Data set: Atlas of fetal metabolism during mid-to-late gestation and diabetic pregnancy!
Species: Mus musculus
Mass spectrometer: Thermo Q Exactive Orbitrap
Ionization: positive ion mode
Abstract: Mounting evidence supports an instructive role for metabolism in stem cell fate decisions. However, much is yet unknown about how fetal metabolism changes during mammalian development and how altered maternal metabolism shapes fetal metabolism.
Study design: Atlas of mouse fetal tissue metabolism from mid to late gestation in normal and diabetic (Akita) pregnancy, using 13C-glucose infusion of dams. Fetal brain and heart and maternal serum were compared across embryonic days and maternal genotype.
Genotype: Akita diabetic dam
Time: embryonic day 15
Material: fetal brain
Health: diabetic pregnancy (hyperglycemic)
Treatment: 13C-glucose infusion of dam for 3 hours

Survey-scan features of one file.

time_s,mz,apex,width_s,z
783,70.0651,4.1e4,20,-
783,178.1285,3.4e4,33,1
783,259.0745,1.7e4,20,-
783,291.0676,1.3e4,278,-
783,391.0514,1.2e4,27,-
783,198.0966,1.1e4,114,-
783,179.0902,1.1e4,30,-
783,313.0743,7.5e3,23,-
783,87.0787,7.5e3,20,-
787,123.0403,1.1e5,506,1
787,175.1250,1.1e5,30,-
787,255.0968,9.0e4,34,1
787,175.1770,6.3e4,20,-
787,175.1038,3.6e4,13,-
787,175.0973,1.8e4,30,-
787,220.9246,1.7e4,153,-
787,201.9724,1.3e4,153,-
787,621.6928,1.1e4,26,-
787,396.9148,1.1e4,75,-
787,244.1170,1.1e4,173,-
787,118.0526,1.1e4,121,-
787,195.0646,1.0e4,343,-
787,277.1983,8.9e3,355,-
787,164.0081,8.2e3,121,-
787,178.9858,7.7e3,222,-
787,215.0758,6.7e3,292,-
787,332.0528,6.4e3,108,-
787,201.1231,6.2e3,132,-
790,175.1356,4.0e4,27,-
790,175.0991,2.3e4,33,-
790,710.3628,1.1e4,36,-
790,336.9141,7.9e3,17,-
790,196.1175,6.6e3,33,-
793,137.0707,2.3e5,30,1
793,164.0665,1.6e5,445,1
793,212.0685,1.1e4,62,-
793,212.1204,8.8e3,34,-
793,180.1015,8.7e3,79,-
793,313.9823,8.7e3,233,-
793,158.9216,7.7e3,209,-
793,198.9428,7.4e3,139,-
793,296.0503,7.1e3,27,-
793,148.0794,5.1e3,79,-
797,175.0547,9.0e4,23,-
797,142.9478,5.5e4,223,-
797,203.0061,2.4e4,184,-
797,217.9494,1.3e4,254,-
797,223.9537,1.3e4,212,-
797,180.9037,7.7e3,90,-
797,342.1688,5.9e3,143,-
797,226.1793,5.1e3,126,-
800,166.0972,8.3e3,224,-
800,180.0861,7.8e3,299,-
800,318.9377,7.0e3,250,-
800,204.0861,5.2e3,31,-
803,320.2170,1.7e4,40,-
803,188.0915,6.3e3,140,-
803,370.2323,5.7e3,310,-
807,451.1181,8.5e4,21,1
807,122.0062,3.8e4,312,-
807,473.1002,3.8e4,21,1
807,189.1480,1.3e4,42,-
807,322.9093,1.0e4,167,-
807,391.9592,8.5e3,136,-
807,188.9574,8.0e3,268,-
807,239.9316,7.2e3,278,-
807,185.1168,6.8e3,289,-
807,232.1174,5.5e3,261,-
807,174.1487,5.0e3,38,-
807,340.0277,4.8e3,31,-
810,189.2030,6.1e4,21,-
810,189.1050,4.5e4,31,-
810,163.0325,1.9e4,305,-
810,212.1147,1.4e4,109,-
810,400.8861,1.1e4,72,-
810,242.9987,9.6e3,202,-
810,164.0914,8.7e3,344,-
810,104.0990,8.2e3,41,-
810,244.9323,6.3e3,112,-
810,184.1331,5.6e3,72,-
814,190.1314,7.9e4,24,-
814,212.0109,7.4e4,17,-
814,144.1128,5.1e4,24,-
814,211.1163,3.9e4,28,1
814,400.2220,2.6e4,24,-
814,172.1076,1.5e4,21,-
814,233.0980,1.1e4,27,-
814,252.1297,9.8e3,24,-
814,197.0085,9.5e3,268,-
814,73.0646,7.4e3,37,-
814,167.1063,6.5e3,296,-
814,253.1792,6.4e3,293,-
814,225.1224,6.3e3,281,-
817,189.1637,4.5e4,35,-
817,275.0902,2.0e4,264,-
817,212.0520,1.7e4,91,-
817,189.0993,1.4e4,31,-
817,189.1514,1.1e4,24,-
817,222.9203,9.0e3,150,-
817,270.1802,7.5e3,257,-
817,454.8679,7.5e3,240,-
817,233.1238,6.4e3,17,-
817,218.9355,5.8e3,42,-
817,242.9066,5.6e3,46,-
820,189.1228,1.8e4,31,-
820,202.1436,7.1e3,296,-
820,140.9588,6.3e3,272,-
820,216.1227,5.2e3,279,-
820,331.0010,5.0e3,60,-
824,189.1609,4.4e4,31,-
824,189.0667,3.6e4,35,-
824,201.1120,7.5e3,320,-
824,200.1277,6.5e3,205,-
824,112.0507,5.4e3,60,-
824,93.0653,4.8e3,67,-
827,495.8472,7.5e3,28,-
827,104.0823,7.1e3,172,-
827,173.1361,5.7e3,21,-
831,274.9585,8.6e4,28,-
831,279.9139,4.3e4,28,-
831,284.8693,3.8e4,28,-
831,257.1486,2.1e4,203,-
831,212.1388,1.4e4,28,-
831,306.8511,1.1e4,21,-
831,325.8956,1.0e4,25,-
831,366.9096,7.7e3,18,-
831,300.8430,7.2e3,25,-
831,473.9746,6.3e3,18,-
831,490.8914,6.1e3,14,-
831,278.8611,5.7e3,18,-
831,198.0069,4.7e3,31,-
831,104.0672,4.3e3,67,-
834,257.9320,2.4e5,28,-
834,262.8874,6.9e4,28,-
834,360.9050,7.5e3,21,-
834,469.0191,7.1e3,21,-
838,104.0744,4.7e3,60,-
838,142.1224,4.5e3,88,-
841,196.1174,5.0e3,116,-
841,118.0907,4.4e3,35,-
845,212.1299,5.9e4,28,-
845,382.1989,4.6e3,35,-
845,169.0855,4.6e3,50,-
848,104.0989,1.0e4,171,-
848,154.0859,5.4e3,106,-
848,102.0131,4.2e3,18,-
848,204.1592,3.9e3,35,-
852,212.1263,5.3e4,49,-
852,170.1284,4.5e3,39,-
852,153.0503,4.5e3,35,-
856,337.8978,1.3e5,25,-
856,354.9243,1.0e5,25,-
856,359.8798,3.8e4,25,-
856,342.8533,3.5e4,25,-
856,364.8351,3.1e4,28,-
856,400.8946,1.3e4,18,-
856,386.8167,9.7e3,21,-
856,405.8490,8.5e3,25,-
856,274.1752,6.2e3,183,-
856,186.9115,4.1e3,56,-
859,212.1739,5.7e4,42,-
863,104.0592,7.0e3,237,-
863,274.9304,5.5e3,144,-
863,164.1279,4.6e3,57,-
863,268.1029,4.4e3,35,-
866,103.1232,5.4e3,127,-
866,118.0819,4.8e3,193,-
866,290.9046,4.1e3,46,-
870,342.2009,7.0e3,199,-
873,212.1789,3.5e4,21,1
873,203.0523,9.7e3,269,-
873,316.1607,4.9e3,32,-
873,149.0828,4.1e3,32,-
877,251.0537,5.6e3,241,-
877,173.1362,4.3e3,57,-
877,152.0703,3.7e3,39,-
880,117.1023,5.9e3,293,-
888,434.8908,1.9e4,28,-
888,497.8862,9.1e3,18,-
888,439.8463,6.3e3,14,-
888,194.0978,5.6e3,171,-
891,417.8639,9.3e3,21,-
891,261.9452,5.4e3,116,-
891,112.0758,4.7e3,95,-
894,212.1764,6.6e4,42,-
894,212.0553,9.9e3,43,-
894,400.8842,7.2e3,203,-
894,143.0482,6.6e3,282,-
894,122.9698,4.5e3,88,-
894,90.1110,4.1e3,60,-
898,123.0070,4.7e3,71,-
898,218.9354,4.2e3,63,-
898,124.0436,3.9e3,28,-
901,137.9836,3.4e4,315,-
901,124.0038,5.8e3,235,-
901,288.2522,4.4e3,67,-
901,135.0802,3.6e3,35,-
905,212.1050,4.7e4,234,-
905,141.0506,4.2e4,332,-
905,118.0904,4.6e3,28,-
